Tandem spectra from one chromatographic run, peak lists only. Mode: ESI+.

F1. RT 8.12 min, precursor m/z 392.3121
mz,intensity
81.0172,79
94.0255,62
113.0655,38
136.0734,95
150.0874,82
164.1024,92
174.1338,42
184.0703,49
207.1564,49
262.1778,999
263.1805,145
276.1927,154
295.1991,45
318.2534,42

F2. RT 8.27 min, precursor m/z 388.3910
mz,intensity
91.0523,228
150.9787,55
162.9433,90
165.1216,74
184.0717,377
197.1523,48
205.0955,52
252.1497,62
267.1589,179
270.1403,51
296.3302,630
298.3444,56
325.3388,54
388.3920,999

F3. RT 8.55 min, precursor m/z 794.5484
mz,intensity
155.1071,112
184.0724,999
277.2155,98
421.2707,117
495.4038,513
535.4336,435
611.4588,237
617.5125,589
618.5167,265
635.5252,261
636.5306,142
735.4600,195
758.5291,109
759.5349,88

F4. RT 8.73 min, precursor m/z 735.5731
mz,intensity
120.9639,59
135.1164,74
164.0067,155
184.0724,416
209.1198,59
239.2343,88
376.3182,999
377.3205,385
379.2825,541
576.5045,138
593.5184,52
597.4806,135
601.5208,75
695.4512,66

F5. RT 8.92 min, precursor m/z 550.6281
mz,intensity
89.0594,46
133.0827,29
155.1015,26
162.9706,23
184.0769,24
208.9301,21
266.2890,22
315.2870,24
326.2285,23
378.2988,27
491.3941,21
532.5477,31
547.8591,22
550.6277,999

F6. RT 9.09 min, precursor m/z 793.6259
mz,intensity
81.0176,195
94.0254,111
164.1036,103
178.1203,87
184.0724,514
206.1490,156
221.1741,977
248.1631,95
250.1768,999
251.1809,133
266.1714,480
362.3004,183
406.2941,78
408.3078,85

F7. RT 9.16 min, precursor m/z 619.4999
mz,intensity
184.0732,999
262.1771,266
289.9433,41
290.9260,42
331.9529,56
374.2976,42
393.9708,89
415.9754,91
455.9889,80
475.9943,121
477.9865,131
540.0059,268
558.0110,94
616.5835,54

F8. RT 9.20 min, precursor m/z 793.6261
mz,intensity
81.0172,106
136.0725,69
150.0891,72
164.1041,101
178.1190,103
184.0719,552
206.1514,103
221.1738,999
222.1790,176
248.1610,99
250.1773,991
251.1810,168
266.1726,304
362.3045,97

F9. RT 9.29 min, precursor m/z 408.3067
mz,intensity
72.0793,130
91.0517,175
124.9977,141
185.0403,298
206.1472,139
218.9990,241
250.1800,257
296.0417,227
321.2031,249
328.0135,487
330.0107,484
360.3271,155
405.0537,999
406.0550,300

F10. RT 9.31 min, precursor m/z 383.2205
mz,intensity
107.0830,92
141.0002,107
152.9952,113
170.9933,137
172.9883,83
181.0515,80
185.0096,253
187.0018,78
199.0247,129
213.0173,77
215.0137,101
324.3596,101
338.3393,104
383.2225,999

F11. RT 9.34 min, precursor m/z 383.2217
mz,intensity
69.0680,55
115.0968,51
121.1026,82
135.1139,98
153.0322,58
155.0114,78
158.9719,108
168.9791,59
174.9920,66
254.2939,52
324.3287,58
338.3389,68
343.8963,100
383.2246,999

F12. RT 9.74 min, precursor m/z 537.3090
mz,intensity
125.0714,105
251.0409,171
264.2661,327
282.2779,999
299.3021,363
318.7895,194
363.7914,195
408.7808,116
453.7828,185
479.2692,697
480.2726,343
489.4112,95
497.2784,119
537.3068,745

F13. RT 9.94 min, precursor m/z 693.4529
mz,intensity
95.0850,24
109.0989,17
171.1007,49
184.0741,161
211.0923,152
227.1255,45
311.2874,34
415.2371,27
437.2180,139
483.3660,56
505.3477,208
659.3121,20
691.5016,67
693.4526,999

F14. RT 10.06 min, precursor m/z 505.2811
mz,intensity
95.0821,65
116.1089,49
163.1461,71
184.0664,39
203.1793,41
217.0128,61
226.2208,45
254.2481,63
333.1866,41
442.4715,41
501.3799,49
502.4323,87
503.4101,144
505.2854,999

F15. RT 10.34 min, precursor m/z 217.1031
mz,intensity
83.0844,119
97.1022,78
111.1138,44
128.1385,51
129.0917,57
156.1753,386
158.1607,82
173.0865,48
178.0968,52
190.0275,58
214.2515,135
217.1041,999

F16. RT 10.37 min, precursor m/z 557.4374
mz,intensity
95.0849,25
112.0834,21
181.0800,22
288.1952,34
361.1578,31
457.2871,58
473.2797,37
479.0910,32
553.6472,24
554.3726,55
555.1210,113
555.3649,19
555.5729,40
557.4373,999

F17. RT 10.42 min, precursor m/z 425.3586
mz,intensity
88.0490,40
99.9685,34
111.1092,33
152.0695,40
157.9727,32
189.0154,36
230.1636,34
257.2258,61
282.2975,35
301.1333,44
365.1896,48
380.4297,53
423.3209,88
425.3593,999

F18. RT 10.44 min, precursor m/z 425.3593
mz,intensity
83.0840,37
109.0655,36
135.1146,34
156.1383,37
229.0807,36
291.2305,44
302.1489,54
311.2992,38
324.3247,35
347.1711,35
380.4274,72
407.2933,65
423.3253,999
425.3591,710

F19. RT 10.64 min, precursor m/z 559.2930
mz,intensity
267.2659,20
282.2794,114
299.3054,21
310.3076,116
327.3327,20
363.1711,19
398.1611,20
401.2198,21
419.2417,28
468.2339,27
538.3150,44
556.1332,26
557.4393,83
559.2933,999

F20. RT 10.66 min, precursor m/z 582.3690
mz,intensity
71.0839,35
282.2776,48
283.2809,17
299.3037,26
327.0792,212
397.1556,447
398.1602,126
399.1611,19
467.2349,519
537.3125,999
538.3160,436
539.3168,77
578.6506,25
579.6592,39

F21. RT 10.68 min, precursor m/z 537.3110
mz,intensity
256.2649,207
264.2666,63
282.2791,999
299.3063,264
311.2927,104
318.7898,235
327.0774,246
363.7903,166
379.7803,69
397.1545,319
408.7882,87
453.7821,113
467.2322,171
537.3161,232

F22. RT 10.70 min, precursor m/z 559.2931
mz,intensity
105.0671,126
161.1359,127
282.2781,678
288.1985,139
299.3023,164
310.3108,535
327.3370,200
345.1720,107
457.2850,150
479.0896,114
556.1337,202
557.1336,124
557.4404,440
559.2969,999

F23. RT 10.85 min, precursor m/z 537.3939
mz,intensity
102.1268,26
272.0379,28
282.2809,44
299.3044,75
363.7899,17
408.7839,16
447.7745,19
453.7857,161
467.2532,16
534.4989,19
535.3170,15
535.4333,19
535.5726,18
537.3944,999

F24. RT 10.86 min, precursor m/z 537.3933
mz,intensity
83.0858,28
256.2679,38
282.2790,441
299.3059,86
311.2908,69
316.7987,27
318.7922,52
363.7940,62
379.7879,36
408.7870,87
453.7832,47
467.2269,26
535.2460,28
537.3952,999

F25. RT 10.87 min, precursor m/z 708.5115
mz,intensity
102.1263,148
184.0734,413
264.2667,68
327.0789,58
383.1404,84
439.2019,302
495.2641,924
551.3287,723
607.3917,999
608.3919,444
609.3994,73
663.4563,953
666.4606,84
705.5092,141

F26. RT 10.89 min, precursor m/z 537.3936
mz,intensity
256.2599,86
281.2943,48
282.2802,235
283.2830,46
284.2890,32
299.3052,79
311.2923,62
318.7920,50
363.7917,67
453.7826,49
467.2318,22
471.7924,20
535.3515,22
537.3940,999

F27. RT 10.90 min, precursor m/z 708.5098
mz,intensity
102.1276,103
184.0715,457
439.2007,372
495.2685,733
551.3297,872
607.3917,999
609.3921,84
648.4325,54
663.4547,733
664.4591,510
705.3806,78
705.5050,69
706.3740,103
708.5013,54

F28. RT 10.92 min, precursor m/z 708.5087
mz,intensity
184.0727,174
383.1440,52
439.2021,237
495.2642,740
535.2960,47
551.3274,786
552.3343,363
553.3214,71
607.3902,999
647.4175,84
648.4260,62
663.4515,643
705.1342,39
706.5056,61

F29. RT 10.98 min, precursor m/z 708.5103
mz,intensity
184.0717,114
185.0770,38
383.1418,56
439.2025,154
495.2654,800
496.2677,255
497.2709,45
551.3282,882
607.3907,999
608.3939,449
609.4018,90
663.4528,810
664.4581,441
665.4603,88

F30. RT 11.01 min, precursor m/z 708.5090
mz,intensity
184.0712,39
439.2013,190
495.2646,915
496.2694,305
497.2719,68
551.3282,999
552.3314,353
553.3317,88
607.3903,951
608.3931,437
609.3959,107
663.4532,994
664.4561,592
665.4621,103

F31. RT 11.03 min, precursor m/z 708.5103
mz,intensity
439.2033,210
440.2078,54
495.2667,999
496.2701,276
497.2709,46
551.3295,808
552.3322,314
553.3367,40
607.3912,632
608.3942,335
609.3957,54
663.4540,483
664.4562,267
665.4601,45

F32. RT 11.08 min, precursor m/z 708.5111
mz,intensity
439.2039,222
440.2071,62
495.2674,999
496.2703,328
497.2740,61
551.3298,895
552.3325,351
553.3333,53
607.3917,803
608.3943,330
609.3963,74
663.4542,651
664.4569,340
665.4594,75

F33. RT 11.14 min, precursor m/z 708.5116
mz,intensity
439.2041,177
440.2065,51
495.2673,913
496.2702,320
497.2728,55
551.3293,999
552.3324,364
553.3348,68
607.3923,885
608.3948,407
609.3984,78
663.4544,784
664.4577,403
665.4601,88

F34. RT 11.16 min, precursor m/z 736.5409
mz,intensity
74.0952,999
175.1308,48
270.2470,48
273.0233,48
495.2665,99
551.3284,160
575.5040,60
607.3926,113
663.4523,93
685.4326,289
692.4044,97
700.4456,75
733.5427,121
734.5370,55

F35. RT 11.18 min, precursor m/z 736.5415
mz,intensity
74.0949,999
167.1815,35
193.1549,31
495.2697,64
537.3077,32
551.3298,163
607.3854,102
664.4529,31
679.4634,36
685.4316,53
699.4523,77
700.4568,36
733.5480,58
734.5621,55

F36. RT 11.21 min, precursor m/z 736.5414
mz,intensity
74.0952,999
78.0359,108
155.1036,66
273.1273,51
495.2673,158
551.3311,158
553.3922,57
607.3853,161
647.4276,79
663.4623,76
685.4321,78
700.4419,106
733.5303,60
734.5471,69

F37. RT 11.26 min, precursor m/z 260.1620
mz,intensity
93.0552,24
113.0555,21
130.0657,38
137.0464,17
147.0679,216
161.0490,36
162.0593,27
175.0619,999
186.0538,41
188.0712,120
216.1035,19
242.1721,20
256.3015,20
260.1632,847

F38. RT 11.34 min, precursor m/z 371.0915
mz,intensity
60.0788,24
85.1008,18
130.1573,33
165.0906,30
185.0417,244
217.0147,74
262.0802,69
282.2817,29
294.0539,482
295.0581,145
324.3265,101
368.4257,999
369.4280,332
371.0925,378

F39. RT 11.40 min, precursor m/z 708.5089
mz,intensity
184.0736,197
185.0724,88
383.1390,80
439.2047,219
495.2654,999
551.3287,977
607.3902,909
608.3927,522
663.4532,756
664.4534,402
665.4661,90
705.3812,44
706.6460,43
706.7819,37

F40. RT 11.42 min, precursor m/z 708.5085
mz,intensity
149.0950,32
184.0707,300
202.1167,36
363.1575,30
439.2026,205
495.2655,737
551.3307,959
553.3327,135
607.3897,999
663.4528,623
705.3874,87
705.4985,33
706.5031,40
706.7251,40

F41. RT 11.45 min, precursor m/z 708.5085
mz,intensity
184.0720,425
199.0936,38
439.2011,166
495.2668,878
497.2628,108
551.3271,912
591.4899,45
607.3902,999
663.4498,839
664.4568,389
670.6147,37
705.1303,40
705.3929,58
705.5103,38

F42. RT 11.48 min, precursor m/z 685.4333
mz,intensity
73.0469,19
147.0671,30
155.1151,28
166.0861,22
253.2232,19
441.2081,29
496.2719,57
552.3398,68
608.3911,48
664.4427,29
681.5574,25
682.5908,22
683.5919,33
685.4337,999

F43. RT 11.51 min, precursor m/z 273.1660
mz,intensity
83.0841,50
95.0842,37
107.9639,85
184.8892,37
190.9053,42
212.2369,51
218.1064,50
230.1395,58
232.0639,35
233.1276,51
254.2478,80
270.3145,85
271.1461,72
273.1671,999

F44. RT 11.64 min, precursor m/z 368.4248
mz,intensity
95.0825,28
107.0840,25
184.0405,36
185.0410,302
186.0446,58
217.0131,37
229.1024,30
261.0721,49
262.0821,51
294.0519,471
295.0552,132
296.0508,55
324.3275,90
368.4232,999

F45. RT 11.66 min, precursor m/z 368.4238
mz,intensity
60.0812,20
101.0557,19
109.1001,19
159.1165,18
185.0411,306
211.1225,18
217.0133,60
230.1108,42
262.0779,52
294.0527,576
295.0565,85
324.3254,134
366.3746,32
368.4241,999

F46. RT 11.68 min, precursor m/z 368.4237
mz,intensity
85.1031,31
132.9842,16
152.0624,30
185.0419,340
217.0142,56
229.1047,16
260.0640,22
261.0708,69
262.0794,86
294.0515,528
305.2906,16
324.3276,94
325.3337,17
368.4243,999

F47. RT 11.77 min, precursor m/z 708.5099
mz,intensity
143.0826,63
184.0718,576
185.0810,90
261.0670,63
439.2101,182
465.2450,68
495.2662,947
551.3262,780
607.3868,619
663.4548,999
705.1431,91
705.5258,106
706.4672,118
708.5142,88

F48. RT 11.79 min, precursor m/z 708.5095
mz,intensity
80.9472,85
102.1261,262
184.0725,402
196.8654,55
257.1035,58
439.1996,173
495.2668,799
551.3282,955
607.3886,580
608.3936,523
663.4517,999
691.5772,67
705.5118,92
708.5062,119

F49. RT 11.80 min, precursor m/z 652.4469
mz,intensity
105.0692,65
133.0870,94
225.1302,62
383.1368,104
439.2042,178
495.2663,999
521.7766,76
537.3119,195
551.3297,465
607.3926,429
609.4088,124
621.4183,55
649.3782,58
650.4208,135

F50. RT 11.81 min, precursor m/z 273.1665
mz,intensity
80.9500,29
90.9760,32
100.0733,43
135.0035,33
195.1375,30
210.1812,31
211.9607,37
217.1096,33
230.1382,94
254.2476,48
258.1500,30
270.3130,94
271.2776,46
273.1673,999

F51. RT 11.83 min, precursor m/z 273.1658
mz,intensity
100.0747,50
135.0015,28
139.1502,33
159.1189,31
179.1552,28
190.1126,28
193.1927,54
212.2448,48
217.0803,45
231.1187,45
255.0781,29
256.2649,44
271.1536,76
273.1670,999

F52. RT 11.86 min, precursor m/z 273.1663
mz,intensity
97.0986,64
125.0957,59
139.1468,45
149.0295,39
171.0586,45
193.1215,37
195.1371,72
212.2426,37
230.1364,61
231.1274,49
254.2487,100
270.1405,67
271.1503,65
273.1671,999

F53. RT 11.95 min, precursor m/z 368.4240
mz,intensity
83.0839,28
123.0787,17
175.0334,26
184.0327,82
185.0410,279
217.0141,30
230.1000,39
261.0738,55
278.1892,16
283.2695,16
294.0517,588
324.3271,136
325.3313,49
368.4251,999

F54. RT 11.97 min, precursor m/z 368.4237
mz,intensity
80.9454,17
83.0455,25
124.0816,18
140.0710,15
152.0642,15
185.0431,247
217.0120,31
261.0747,66
262.0786,100
294.0529,588
324.3246,120
325.3368,28
365.1107,15
368.4246,999

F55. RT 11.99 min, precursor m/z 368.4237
mz,intensity
60.0809,18
81.0676,18
123.0388,17
152.0583,19
175.0329,19
185.0418,276
186.0457,101
217.0129,57
262.0788,54
268.2682,26
294.0530,450
324.3259,115
325.3288,34
368.4254,999

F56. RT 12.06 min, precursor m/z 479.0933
mz,intensity
74.0941,58
123.0771,32
173.2087,33
185.0421,43
218.0150,51
260.0640,44
282.2757,50
293.0475,196
333.2089,32
370.0879,38
402.0570,308
477.2277,42
477.3971,47
479.0957,999

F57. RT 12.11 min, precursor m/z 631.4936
mz,intensity
133.0987,21
313.2730,30
362.1882,23
418.2497,234
474.3133,834
530.3745,737
531.3785,247
585.5322,28
586.4377,999
587.4426,336
588.4424,36
589.4418,23
628.4031,23
629.3716,866

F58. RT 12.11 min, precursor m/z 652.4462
mz,intensity
118.1233,23
397.1537,141
467.2339,295
468.2366,107
469.2381,38
537.3118,999
538.3150,325
607.3909,474
608.4175,570
609.4223,392
610.4266,104
649.4540,25
649.6500,26
650.4279,45

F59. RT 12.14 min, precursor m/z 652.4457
mz,intensity
327.0763,27
397.1570,157
467.2355,335
468.2403,81
537.3129,999
538.3173,343
539.3220,91
540.3193,22
607.3900,442
609.4186,261
610.4278,33
648.6432,19
650.3831,16
650.9207,19

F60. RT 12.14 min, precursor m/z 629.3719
mz,intensity
324.2104,14
362.1881,13
380.2710,13
418.2488,82
468.2362,21
474.3128,487
530.3755,430
538.3142,54
586.4393,305
587.4398,75
609.3991,19
626.5267,16
627.5439,18
629.3728,999

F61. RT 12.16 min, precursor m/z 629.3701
mz,intensity
123.0426,12
418.2543,51
468.2402,15
474.3130,285
530.3757,257
531.3806,63
538.3134,71
586.4368,197
587.4378,60
588.4506,20
592.5030,11
608.3952,30
609.3855,12
629.3746,999

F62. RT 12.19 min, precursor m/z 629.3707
mz,intensity
144.0788,17
269.2501,21
325.1805,15
355.0735,17
418.2463,54
468.2375,40
474.3116,243
530.3760,143
538.3212,92
585.5326,20
586.4360,119
608.3932,24
627.3423,19
629.3734,999

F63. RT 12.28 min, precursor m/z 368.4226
mz,intensity
88.0740,28
105.0675,37
119.0854,29
147.1161,38
149.1302,45
173.1332,36
185.0416,368
217.0151,41
262.0798,62
294.0526,580
295.0566,89
296.0483,45
324.3276,158
368.4246,999

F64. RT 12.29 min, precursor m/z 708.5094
mz,intensity
102.1259,222
105.0673,78
184.0722,244
439.2013,325
495.2672,661
551.3300,836
607.3893,999
609.4111,86
663.4584,702
665.4575,137
670.4443,66
705.4688,82
705.5724,69
706.5195,98

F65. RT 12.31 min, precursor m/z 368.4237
mz,intensity
95.0842,57
133.0974,50
141.0673,30
161.1331,62
185.0407,384
217.0156,47
247.0560,26
261.0717,107
262.0817,147
294.0538,484
309.1645,32
324.3235,145
325.3268,68
368.4236,999

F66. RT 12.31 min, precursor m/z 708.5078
mz,intensity
82.0056,61
184.0707,323
244.0986,66
251.1185,64
321.1646,67
377.2094,89
419.2358,62
440.2036,208
495.2643,774
551.3273,999
607.3912,984
619.2884,62
663.4549,632
705.3832,88

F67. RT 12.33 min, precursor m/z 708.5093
mz,intensity
109.0986,52
149.0428,52
184.0732,207
193.1529,52
255.1154,53
439.2030,294
495.2672,738
551.3268,935
607.3892,999
663.4516,713
665.4373,65
705.3793,96
705.8163,74
706.4952,91

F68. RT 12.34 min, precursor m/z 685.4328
mz,intensity
105.0684,46
133.0895,55
181.1264,51
190.0969,47
223.1273,44
281.0347,42
495.2655,50
552.3354,112
574.4335,43
609.3973,70
644.5898,61
681.5760,62
682.5784,49
685.4348,999

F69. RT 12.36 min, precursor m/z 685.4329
mz,intensity
102.0665,41
111.1174,53
163.1476,54
217.1072,40
311.2924,51
430.1004,49
440.2009,45
495.2755,50
496.2699,98
512.4085,54
551.3022,38
629.3770,56
683.5955,40
685.4361,999

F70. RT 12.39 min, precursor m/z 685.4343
mz,intensity
107.0831,85
133.0876,74
153.1610,55
202.2156,55
421.2512,56
429.0872,57
456.4583,55
495.2610,102
552.3358,65
559.5178,66
664.4549,58
682.5645,54
683.4686,72
685.4343,999

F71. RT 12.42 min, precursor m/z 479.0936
mz,intensity
96.9228,52
123.0874,34
184.0352,67
185.0442,38
217.0122,79
260.0653,29
293.0432,175
296.2949,30
370.0853,74
402.0569,548
404.0507,109
436.4872,34
477.2357,45
479.0946,999

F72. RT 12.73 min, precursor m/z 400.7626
mz,intensity
117.9581,48
124.9984,55
166.0623,40
184.0725,999
185.0751,67
264.2689,38
293.1528,185
294.1552,123
296.2953,47
300.1598,60
301.1592,49
302.1568,39
371.2447,146
372.2461,61

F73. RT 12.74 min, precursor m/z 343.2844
mz,intensity
117.9598,94
129.1017,90
133.9293,999
135.9249,375
147.9810,88
174.9563,343
184.0715,145
217.8834,82
228.8741,93
240.2284,150
282.2737,89
296.2985,103
340.3916,489
341.3962,237

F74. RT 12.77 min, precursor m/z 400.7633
mz,intensity
117.9586,48
184.0726,999
185.0754,69
264.0882,45
287.1443,45
293.1505,160
294.1545,69
295.1576,78
300.1588,50
369.7483,48
370.2447,96
371.2457,196
372.2436,69
380.2499,60

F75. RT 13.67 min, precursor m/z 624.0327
mz,intensity
331.9494,11
351.9602,11
393.9695,21
413.9776,12
415.9688,18
455.9862,26
475.9935,25
477.9880,38
540.0043,116
541.0058,12
558.0151,42
622.0295,999
624.0305,26

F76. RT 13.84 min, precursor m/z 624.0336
mz,intensity
331.9524,14
393.9695,25
413.9754,16
455.9862,25
475.9926,16
477.9908,36
540.0059,104
558.0148,33
622.0291,999
624.0332,17

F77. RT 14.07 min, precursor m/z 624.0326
mz,intensity
269.9376,12
331.9533,18
351.9586,13
393.9709,32
413.9776,18
415.9730,15
455.9858,20
475.9936,22
477.9890,36
540.0049,105
541.0062,14
558.0141,27
622.0294,999
624.0303,21

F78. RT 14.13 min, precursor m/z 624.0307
mz,intensity
289.9457,11
331.9539,16
393.9680,19
413.9736,16
415.9706,15
455.9872,11
475.9926,17
477.9883,45
540.0048,103
558.0146,26
622.0286,999
624.0316,23

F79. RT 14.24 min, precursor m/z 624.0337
mz,intensity
290.9271,11
331.9528,14
351.9582,11
393.9704,19
413.9758,17
415.9704,14
475.9925,28
477.9882,49
540.0048,107
558.0167,32
622.0289,999
624.0315,22

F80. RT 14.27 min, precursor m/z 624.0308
mz,intensity
289.9420,12
331.9522,11
393.9684,21
413.9738,11
415.9742,17
455.9875,28
475.9933,28
477.9893,44
540.0055,121
558.0148,46
622.0292,999
624.0360,21

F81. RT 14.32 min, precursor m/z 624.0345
mz,intensity
331.9520,13
351.9591,12
393.9699,28
413.9731,14
415.9742,13
455.9878,18
475.9927,26
477.9890,37
540.0052,106
558.0180,27
622.0292,999
624.0304,20

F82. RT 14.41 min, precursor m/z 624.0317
mz,intensity
331.9541,11
393.9668,25
413.9755,16
415.9702,18
455.9870,21
475.9942,26
477.9887,39
540.0053,115
541.0066,19
558.0153,36
622.0279,999
624.0322,19

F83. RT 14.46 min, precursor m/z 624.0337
mz,intensity
331.9536,12
393.9701,25
413.9738,14
415.9688,11
455.9865,20
475.9912,21
477.9902,35
540.0046,111
541.0056,11
558.0144,37
622.0291,999
624.0341,26

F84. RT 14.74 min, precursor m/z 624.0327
mz,intensity
269.9374,11
331.9529,15
393.9706,26
413.9734,12
415.9720,18
455.9834,17
475.9922,31
477.9900,46
540.0046,105
558.0150,32
622.0284,999
624.0292,23

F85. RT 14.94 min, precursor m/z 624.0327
mz,intensity
289.9410,13
331.9540,12
393.9713,22
413.9729,15
415.9724,17
455.9859,21
457.9810,13
475.9919,21
477.9885,32
540.0059,102
541.0093,19
558.0159,35
622.0289,999
624.0315,27

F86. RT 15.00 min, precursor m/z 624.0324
mz,intensity
331.9550,11
393.9696,27
413.9730,21
415.9701,17
455.9863,21
475.9931,20
477.9901,34
540.0045,105
558.0162,35
622.0291,999
624.0326,22

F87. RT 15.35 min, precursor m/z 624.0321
mz,intensity
289.9423,12
331.9528,11
351.9579,13
393.9699,27
413.9747,17
415.9707,20
455.9876,16
457.9832,13
475.9913,26
477.9897,44
540.0066,106
558.0179,33
622.0294,999
624.0341,22

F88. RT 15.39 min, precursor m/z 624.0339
mz,intensity
393.9700,23
413.9755,12
455.9856,26
475.9933,19
477.9888,31
540.0040,107
541.0115,12
558.0188,28
622.0292,999
624.0346,31

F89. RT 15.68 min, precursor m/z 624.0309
mz,intensity
331.9536,14
393.9700,29
413.9773,13
415.9723,16
455.9851,22
475.9933,24
477.9885,34
540.0032,108
558.0131,39
622.0286,999
624.0319,20

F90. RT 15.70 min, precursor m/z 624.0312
mz,intensity
331.9525,15
351.9587,18
393.9715,34
413.9760,17
415.9709,14
455.9837,28
475.9932,32
477.9895,40
478.9915,10
540.0063,130
541.0048,13
558.0150,42
622.0291,999
624.0303,22

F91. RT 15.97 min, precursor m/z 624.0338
mz,intensity
289.9410,14
290.9247,11
331.9522,15
351.9589,13
393.9702,26
413.9749,15
415.9736,18
455.9863,24
475.9917,24
477.9895,48
540.0073,106
558.0148,37
622.0292,999
624.0352,18

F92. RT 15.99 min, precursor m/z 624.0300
mz,intensity
269.9347,12
331.9540,12
393.9682,15
413.9772,13
415.9703,16
455.9873,29
457.9868,12
475.9928,22
477.9883,39
540.0046,113
541.0060,12
558.0162,36
622.0290,999
624.0320,26

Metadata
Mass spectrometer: impact
Sample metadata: medium: SCFM1 with 0.5% porcine gastric mucin; run type: medium control; time: 72 h
Study: Porcine Gastric Mucin Impacts Pseudomonas aeruginosa Chemotype
